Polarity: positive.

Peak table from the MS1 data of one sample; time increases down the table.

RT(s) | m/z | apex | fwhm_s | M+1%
502 | 279.092 | 2.8e4 | 93 | -
502 | 341.303 | 1.8e4 | 3 | 22
502 | 312.090 | 7.2e3 | 4 | -
502 | 425.214 | 1.7e4 | 62 | -
503 | 236.070 | 7.2e3 | 25 | -
503 | 633.149 | 1.2e4 | 3 | 58
504 | 149.081 | 5.7e3 | 51 | -
505 | 185.111 | 7.5e3 | 2 | -
506 | 299.139 | 1.1e4 | 3 | 17
506 | 522.596 | 1.2e4 | 4 | 36
507 | 118.121 | 8.8e3 | 5 | -
507 | 663.453 | 9.0e3 | 15 | -
507 | 776.584 | 6.1e3 | 3 | -
508 | 685.433 | 6.8e3 | 15 | 47
508 | 732.560 | 1.3e4 | 4 | 38
508 | 737.518 | 6.5e3 | 3 | 40
508 | 163.098 | 5.1e3 | 148 | -
509 | 567.378 | 1.0e4 | 3 | 29
509 | 693.489 | 9.5e3 | 4 | 37
509 | 688.534 | 1.7e4 | 4 | 40
510 | 644.509 | 2.2e4 | 4 | 35
510 | 649.463 | 1.8e4 | 4 | 36
510 | 247.167 | 6.4e3 | 18 | -
510 | 216.918 | 2.7e4 | 2 | -
510 | 284.296 | 2.2e4 | 2 | 16
510 | 338.346 | 1.3e4 | 3 | -
510 | 316.933 | 7.7e3 | 2 | -
510 | 280.096 | 6.7e3 | 21 | -
510 | 366.378 | 6.6e3 | 2 | -
510 | 167.991 | 6.0e3 | 4 | -
511 | 406.266 | 7.1e3 | 10 | -
511 | 561.412 | 4.4e4 | 3 | 29
511 | 605.439 | 3.9e4 | 3 | 27
511 | 229.139 | 1.2e4 | 25 | -
511 | 236.073 | 7.4e3 | 2 | -
511 | 628.514 | 5.4e3 | 4 | 40
511 | 517.386 | 4.3e4 | 4 | 26
511 | 556.455 | 1.8e4 | 4 | -
511 | 584.484 | 9.5e3 | 4 | 40
511 | 512.433 | 6.3e3 | 4 | -
512 | 600.482 | 2.3e4 | 4 | 32
512 | 473.360 | 2.0e4 | 4 | 26
512 | 217.104 | 1.5e4 | 46 | -
512 | 540.461 | 1.1e4 | 4 | 32
512 | 189.113 | 5.2e3 | 133 | -
512 | 229.142 | 1.1e4 | 3 | -
512 | 118.122 | 9.0e3 | 7 | -
513 | 354.285 | 5.8e3 | 17 | -
514 | 236.070 | 7.3e3 | 10 | -
515 | 413.473 | 4.6e4 | 3 | 11
515 | 149.023 | 1.7e4 | 4 | -
515 | 429.239 | 1.0e4 | 4 | 26
515 | 413.632 | 8.4e3 | 2 | -
519 | 234.040 | 2.1e4 | 147 | -
519 | 401.340 | 8.1e3 | 3 | 28
519 | 437.196 | 5.8e3 | 6 | 27
520 | 550.627 | 7.9e3 | 5 | 42
520 | 481.283 | 8.0e3 | 3 | 29
520 | 220.023 | 6.8e3 | 43 | 15
520 | 305.157 | 6.0e3 | 72 | -
520 | 459.301 | 9.6e3 | 3 | 30
522 | 236.073 | 6.4e3 | 2 | -
525 | 321.315 | 1.3e4 | 3 | 22
527 | 105.954 | 8.1e3 | 110 | -
529 | 125.084 | 2.6e4 | 162 | -
529 | 220.026 | 6.4e3 | 3 | -
530 | 312.324 | 1.4e4 | 3 | 23
531 | 220.023 | 6.6e3 | 40 | -
531 | 419.317 | 4.9e3 | 7 | 29
532 | 441.297 | 1.5e4 | 8 | 27
534 | 429.371 | 5.0e3 | 5 | 36
534 | 229.139 | 8.2e3 | 11 | -
540 | 304.304 | 4.5e4 | 2 | -
540 | 284.297 | 2.6e4 | 2 | -
540 | 332.335 | 1.7e4 | 3 | -
540 | 312.328 | 1.3e4 | 1 | 20
540 | 280.097 | 7.8e3 | 4 | -
540 | 212.072 | 6.5e3 | 2 | -
542 | 199.190 | 5.0e3 | 2 | -
543 | 109.075 | 7.0e3 | 150 | -
543 | 455.312 | 5.8e3 | 5 | 29
547 | 147.931 | 2.6e4 | 61 | -
554 | 149.931 | 2.5e4 | 60 | -
555 | 229.139 | 7.8e3 | 14 | -
557 | 217.104 | 1.4e4 | 25 | -
567 | 429.372 | 8.5e3 | 3 | 29
570 | 209.203 | 2.2e4 | 2 | -
570 | 332.335 | 1.8e4 | 2 | -
570 | 310.312 | 9.5e3 | 2 | -
570 | 316.931 | 8.3e3 | 2 | -
570 | 280.099 | 8.1e3 | 2 | -
570 | 141.000 | 8.0e3 | 1 | -
571 | 124.200 | 7.4e3 | 97 | -
571 | 236.070 | 5.0e3 | 10 | -
571 | 199.189 | 4.9e3 | 4 | -
571 | 217.104 | 1.5e4 | 5 | -
571 | 236.073 | 4.8e3 | 3 | -
571 | 229.139 | 9.4e3 | 14 | -
573 | 531.408 | 3.9e4 | 3 | 36
575 | 236.073 | 4.8e3 | 3 | -
576 | 532.395 | 7.5e3 | 1 | -
583 | 123.091 | 1.5e4 | 146 | -
584 | 429.374 | 5.8e3 | 6 | 29
587 | 229.142 | 9.1e3 | 7 | -
588 | 220.023 | 5.6e3 | 20 | -
593 | 416.363 | 7.7e3 | 6 | -
593 | 229.139 | 8.8e3 | 4 | -
593 | 236.073 | 4.9e3 | 7 | 14
595 | 229.142 | 8.8e3 | 2 | -
595 | 217.104 | 1.5e4 | 26 | -
597 | 220.023 | 5.2e3 | 9 | -
600 | 216.919 | 2.7e4 | 2 | -
600 | 209.203 | 2.2e4 | 2 | -
600 | 310.315 | 8.8e3 | 2 | -
600 | 140.999 | 7.8e3 | 2 | -
600 | 316.932 | 7.8e3 | 3 | -
600 | 167.993 | 6.7e3 | 1 | -
600 | 280.097 | 6.1e3 | 3 | -
601 | 488.357 | 4.8e3 | 48 | 30
601 | 229.139 | 9.8e3 | 8 | -
603 | 236.073 | 5.4e3 | 3 | -
606 | 229.142 | 9.5e3 | 9 | -
607 | 229.139 | 9.8e3 | 1 | -
608 | 229.142 | 9.0e3 | 1 | -
609 | 558.484 | 1.2e4 | 5 | 38
609 | 518.492 | 6.8e3 | 5 | 40
610 | 236.073 | 4.9e3 | 3 | -
612 | 430.378 | 4.5e4 | 5 | 19
613 | 493.311 | 1.2e4 | 7 | -
623 | 236.073 | 6.6e3 | 7 | -
627 | 236.070 | 5.9e3 | 4 | -
630 | 141.002 | 1.1e4 | 2 | -
630 | 370.353 | 1.0e4 | 2 | -
630 | 167.994 | 5.8e3 | 2 | -
630 | 393.212 | 5.3e3 | 1 | -
631 | 111.091 | 1.7e4 | 13 | 9
631 | 150.102 | 8.1e3 | 144 | -
631 | 663.492 | 5.6e3 | 6 | -
632 | 97.076 | 9.6e3 | 4 | -
634 | 102.128 | 2.9e4 | 6 | 6
634 | 236.070 | 1.4e4 | 3 | 12
634 | 185.114 | 9.4e3 | 4 | -
634 | 326.876 | 8.9e3 | 3 | -
635 | 147.103 | 3.3e4 | 1 | -
635 | 125.084 | 3.0e4 | 3 | -
635 | 106.059 | 2.2e4 | 1 | -
635 | 149.931 | 1.3e4 | 3 | -
635 | 437.193 | 1.1e4 | 5 | 23
635 | 121.966 | 1.0e4 | 2 | -
635 | 301.075 | 9.4e3 | 3 | -
635 | 425.214 | 7.7e3 | 3 | 25
635 | 337.105 | 4.9e3 | 3 | -
635 | 243.941 | 4.7e3 | 4 | -
635 | 625.392 | 4.1e4 | 2 | 29
635 | 118.122 | 2.7e4 | 5 | -
635 | 361.235 | 2.4e4 | 3 | -
635 | 669.418 | 2.3e4 | 2 | 34
635 | 359.240 | 1.6e4 | 3 | 18
635 | 229.140 | 1.4e4 | 3 | -
635 | 138.102 | 1.0e4 | 142 | -
635 | 218.148 | 8.9e3 | 4 | -
635 | 447.904 | 8.5e3 | 2 | -
635 | 441.296 | 7.8e3 | 2 | 25
635 | 204.122 | 6.5e3 | 2 | -
635 | 191.128 | 6.1e3 | 2 | -
635 | 177.113 | 5.4e3 | 5 | -
635 | 165.114 | 4.4e4 | 2 | -
635 | 217.104 | 2.0e4 | 5 | -
635 | 148.087 | 1.6e4 | 2 | -
635 | 576.409 | 1.2e4 | 3 | -
635 | 713.443 | 1.0e4 | 2 | 36
635 | 189.113 | 9.9e3 | 5 | -
635 | 532.383 | 9.8e3 | 3 | 28
635 | 620.436 | 8.9e3 | 2 | 31
635 | 162.103 | 7.1e3 | 4 | -
635 | 207.124 | 6.6e3 | 3 | -
635 | 610.184 | 6.0e3 | 1 | 55
635 | 488.358 | 5.8e3 | 4 | -
636 | 876.565 | 4.0e4 | 1 | 39
636 | 110.071 | 1.6e4 | 1 | -
636 | 163.098 | 1.4e4 | 6 | -
636 | 206.137 | 8.8e3 | 2 | -
636 | 327.200 | 8.1e3 | 4 | -
636 | 213.113 | 6.5e3 | 3 | -
636 | 432.277 | 5.3e3 | 4 | -
636 | 190.110 | 5.0e3 | 3 | -
636 | 782.850 | 5.7e4 | 1 | -
636 | 766.575 | 5.1e4 | 2 | 29
636 | 725.552 | 4.6e4 | 1 | 38
636 | 756.551 | 4.1e4 | 2 | -
636 | 834.593 | 3.9e4 | 2 | -
636 | 835.666 | 3.7e4 | 1 | -
636 | 309.089 | 2.7e4 | 2 | -
636 | 437.236 | 2.6e4 | 2 | -
636 | 494.808 | 2.6e4 | 2 | -
636 | 432.168 | 2.6e4 | 1 | -
636 | 723.487 | 1.8e4 | 2 | -
636 | 837.602 | 1.4e4 | 2 | -
636 | 828.555 | 1.4e4 | 3 | -
636 | 818.596 | 1.3e4 | 2 | 42
636 | 820.609 | 1.2e4 | 2 | -
636 | 344.300 | 1.2e4 | 2 | -
636 | 311.086 | 1.1e4 | 1 | -
636 | 724.506 | 1.0e4 | 2 | -
636 | 740.553 | 8.0e3 | 1 | -
636 | 896.548 | 7.4e3 | 2 | -
636 | 751.523 | 6.6e3 | 1 | -
636 | 709.508 | 6.3e3 | 1 | -
636 | 306.156 | 6.3e3 | 2 | -
636 | 734.572 | 5.6e4 | 2 | 37
636 | 198.939 | 5.4e4 | 2 | -
636 | 232.927 | 5.3e4 | 2 | -
636 | 814.636 | 5.1e4 | 2 | 38
636 | 273.914 | 4.2e4 | 2 | -
636 | 474.834 | 4.1e4 | 1 | -
636 | 836.611 | 4.0e4 | 2 | -
636 | 780.552 | 3.9e4 | 2 | 36
636 | 844.533 | 3.5e4 | 2 | -
636 | 464.749 | 3.1e4 | 2 | 60
636 | 806.569 | 2.9e4 | 2 | 36
636 | 830.565 | 2.5e4 | 2 | 30
636 | 720.585 | 2.4e4 | 2 | 38
636 | 385.900 | 2.3e4 | 1 | -
636 | 458.854 | 2.1e4 | 1 | -
636 | 257.939 | 2.1e4 | 1 | -
636 | 779.552 | 2.0e4 | 1 | 86
636 | 218.911 | 1.7e4 | 2 | -
636 | 328.898 | 1.7e4 | 2 | -
636 | 792.562 | 1.6e4 | 2 | -
636 | 793.559 | 1.5e4 | 1 | -
636 | 702.541 | 1.5e4 | 2 | -
636 | 718.574 | 1.4e4 | 2 | -
636 | 404.784 | 1.1e4 | 2 | 59
636 | 461.803 | 1.0e4 | 2 | -
636 | 804.557 | 9.8e3 | 2 | -
636 | 456.756 | 9.8e3 | 2 | -
636 | 231.138 | 9.7e3 | 4 | -
636 | 731.596 | 9.4e3 | 2 | -
636 | 822.636 | 8.5e3 | 2 | -
636 | 786.082 | 8.4e3 | 1 | -
636 | 742.572 | 8.0e3 | 2 | -
636 | 445.823 | 7.9e3 | 1 | -
636 | 860.612 | 7.8e3 | 2 | -
636 | 384.785 | 7.5e3 | 2 | -
636 | 346.256 | 7.1e3 | 2 | -
636 | 319.193 | 6.9e3 | 2 | -
636 | 480.311 | 6.9e3 | 2 | -
636 | 548.408 | 6.7e3 | 2 | -
636 | 453.782 | 5.9e3 | 2 | -
636 | 759.599 | 5.8e3 | 1 | -
636 | 862.611 | 5.8e3 | 2 | -
636 | 876.681 | 5.7e3 | 2 | -
636 | 502.298 | 5.3e3 | 2 | -
636 | 506.358 | 5.0e4 | 2 | 24
636 | 247.891 | 4.1e4 | 5 | -
636 | 371.265 | 3.8e4 | 2 | 28
636 | 504.347 | 3.7e4 | 2 | -
636 | 391.775 | 3.3e4 | 2 | 60
636 | 100.956 | 3.3e4 | 2 | -
636 | 405.789 | 2.9e4 | 2 | 61
636 | 426.319 | 2.8e4 | 2 | 55
636 | 321.210 | 2.7e4 | 2 | -
636 | 184.073 | 2.3e4 | 2 | -
636 | 406.785 | 2.2e4 | 2 | -
636 | 605.547 | 2.0e4 | 2 | 42
636 | 362.237 | 1.9e4 | 2 | -
636 | 490.811 | 1.4e4 | 2 | -
636 | 386.761 | 1.3e4 | 2 | 48
636 | 478.765 | 1.3e4 | 2 | -
636 | 408.781 | 1.2e4 | 2 | 39
636 | 265.900 | 1.1e4 | 2 | -
636 | 425.310 | 1.1e4 | 2 | -
636 | 477.756 | 1.1e4 | 1 | -
636 | 401.766 | 1.0e4 | 2 | -
636 | 464.347 | 9.1e3 | 2 | -
636 | 473.736 | 8.7e3 | 1 | -
636 | 336.217 | 8.2e3 | 1 | -
636 | 360.849 | 7.6e3 | 2 | -
636 | 385.283 | 7.6e3 | 2 | -
636 | 173.929 | 7.2e3 | 8 | -
636 | 398.760 | 7.1e3 | 1 | -
636 | 293.892 | 7.1e3 | 2 | -
636 | 752.532 | 6.6e3 | 2 | -
636 | 730.579 | 6.4e3 | 2 | -
636 | 872.571 | 6.3e3 | 2 | -
636 | 316.911 | 6.2e3 | 2 | -
636 | 462.823 | 6.1e3 | 2 | -
636 | 492.345 | 6.0e3 | 2 | -
636 | 372.869 | 5.6e3 | 2 | -
636 | 475.218 | 5.5e3 | 2 | -
636 | 102.954 | 5.4e3 | 2 | -
636 | 505.736 | 5.2e3 | 2 | -
636 | 416.782 | 4.7e3 | 2 | -
637 | 165.989 | 4.9e4 | 2 | -
637 | 577.519 | 1.9e4 | 3 | 42
637 | 242.913 | 1.8e4 | 2 | -
637 | 167.985 | 1.7e4 | 2 | -
637 | 603.532 | 1.6e4 | 3 | 40
637 | 299.890 | 1.4e4 | 3 | -
637 | 347.818 | 1.3e4 | 8 | -
637 | 223.990 | 9.7e3 | 5 | -
637 | 370.746 | 8.1e3 | 2 | -
637 | 925.511 | 7.9e3 | 2 | -
637 | 472.736 | 7.6e3 | 2 | 60
637 | 629.544 | 6.6e3 | 3 | -
637 | 337.179 | 6.2e3 | 1 | -
637 | 295.164 | 5.3e3 | 2 | -
637 | 395.757 | 5.2e3 | 2 | -
637 | 154.004 | 5.1e3 | 14 | -
637 | 625.514 | 5.1e3 | 3 | -
637 | 409.776 | 4.9e3 | 2 | -
637 | 379.252 | 4.9e3 | 1 | -
637 | 599.499 | 4.8e3 | 3 | -
637 | 132.902 | 4.7e3 | 3 | -
637 | 112.977 | 2.0e4 | 2 | -
637 | 124.956 | 1.7e4 | 4 | -
637 | 627.534 | 1.4e4 | 3 | 44
637 | 182.962 | 1.2e4 | 2 | -
637 | 407.755 | 1.0e4 | 3 | 59
637 | 463.258 | 8.1e3 | 3 | 74
637 | 421.772 | 7.0e3 | 2 | -
637 | 184.985 | 5.8e3 | 8 | -
637 | 96.962 | 5.4e4 | 6 | -
637 | 163.989 | 3.2e4 | 3 | -
637 | 90.508 | 3.1e4 | 4 | -
637 | 369.350 | 2.6e4 | 4 | 26
637 | 91.504 | 1.3e4 | 5 | -
637 | 126.970 | 1.3e4 | 3 | -
637 | 117.958 | 5.8e3 | 5 | -
637 | 259.892 | 5.4e3 | 3 | -
637 | 69.994 | 5.3e3 | 4 | -
638 | 186.955 | 1.3e4 | 6 | -
638 | 99.513 | 1.1e4 | 4 | -
638 | 303.884 | 9.4e3 | 7 | 23
638 | 108.961 | 6.1e3 | 6 | -
638 | 172.957 | 5.6e4 | 3 | -
638 | 131.929 | 3.1e4 | 3 | -
638 | 241.884 | 3.1e4 | 2 | -
638 | 225.911 | 2.7e4 | 3 | 18
638 | 174.954 | 2.6e4 | 3 | -
638 | 115.963 | 1.7e4 | 6 | -
638 | 133.927 | 1.4e4 | 3 | -
638 | 148.085 | 7.8e3 | 5 | -
638 | 176.952 | 7.2e3 | 1 | -
638 | 129.953 | 6.7e3 | 43 | -
638 | 266.935 | 5.9e3 | 3 | -
638 | 243.922 | 5.4e3 | 5 | -
638 | 81.521 | 3.3e4 | 8 | -
638 | 118.065 | 1.4e4 | 11 | -
638 | 68.994 | 1.3e4 | 7 | -
638 | 98.512 | 9.1e3 | 19 | -
638 | 156.985 | 8.7e3 | 5 | -
638 | 197.915 | 8.2e3 | 3 | -
638 | 149.082 | 7.4e3 | 8 | -
638 | 127.967 | 6.8e3 | 4 | -
638 | 201.974 | 5.1e3 | 3 | -
638 | 296.860 | 4.8e3 | 3 | -
639 | 142.976 | 5.0e4 | 8 | -
639 | 169.977 | 3.3e4 | 23 | -
639 | 184.002 | 2.1e4 | 8 | -
639 | 278.891 | 1.2e4 | 5 | -
639 | 272.936 | 1.0e4 | 10 | -
639 | 238.943 | 9.5e3 | 3 | -
639 | 101.950 | 5.5e3 | 8 | -
639 | 89.507 | 5.2e4 | 16 | -
639 | 258.887 | 1.3e4 | 31 | -
639 | 61.008 | 1.1e4 | 8 | -
639 | 272.933 | 8.3e3 | 3 | -
639 | 149.956 | 8.1e3 | 8 | -
639 | 73.532 | 4.8e3 | 11 | -
640 | 111.983 | 1.9e4 | 20 | -
640 | 231.904 | 5.7e3 | 3 | -
640 | 215.924 | 4.8e3 | 3 | -
641 | 392.815 | 1.2e4 | 6 | -
641 | 219.899 | 2.9e4 | 11 | -
641 | 123.040 | 1.6e4 | 16 | -
641 | 112.956 | 2.4e4 | 14 | -
642 | 167.013 | 2.3e4 | 16 | -
642 | 260.925 | 2.3e4 | 10 | -
642 | 239.966 | 1.6e4 | 6 | -
642 | 176.971 | 7.7e3 | 17 | -
642 | 82.014 | 7.7e3 | 16 | -
642 | 156.040 | 7.2e3 | 13 | -
642 | 237.907 | 6.4e3 | 9 | -
642 | 244.946 | 5.2e3 | 12 | -
642 | 236.939 | 1.0e4 | 25 | -
642 | 297.875 | 8.3e3 | 12 | -
642 | 131.969 | 9.1e3 | 8 | -
643 | 208.944 | 2.9e4 | 16 | -
643 | 273.955 | 6.0e3 | 8 | -
643 | 185.114 | 5.4e3 | 33 | -
643 | 185.117 | 5.1e3 | 5 | -
645 | 171.992 | 1.5e4 | 21 | -
645 | 191.940 | 5.8e3 | 80 | -
645 | 148.977 | 6.1e3 | 16 | -
647 | 302.926 | 7.4e3 | 18 | -
649 | 218.974 | 1.3e4 | 15 | -
653 | 276.895 | 8.8e3 | 23 | -
653 | 261.898 | 4.9e3 | 25 | -
653 | 115.978 | 4.8e3 | 38 | -
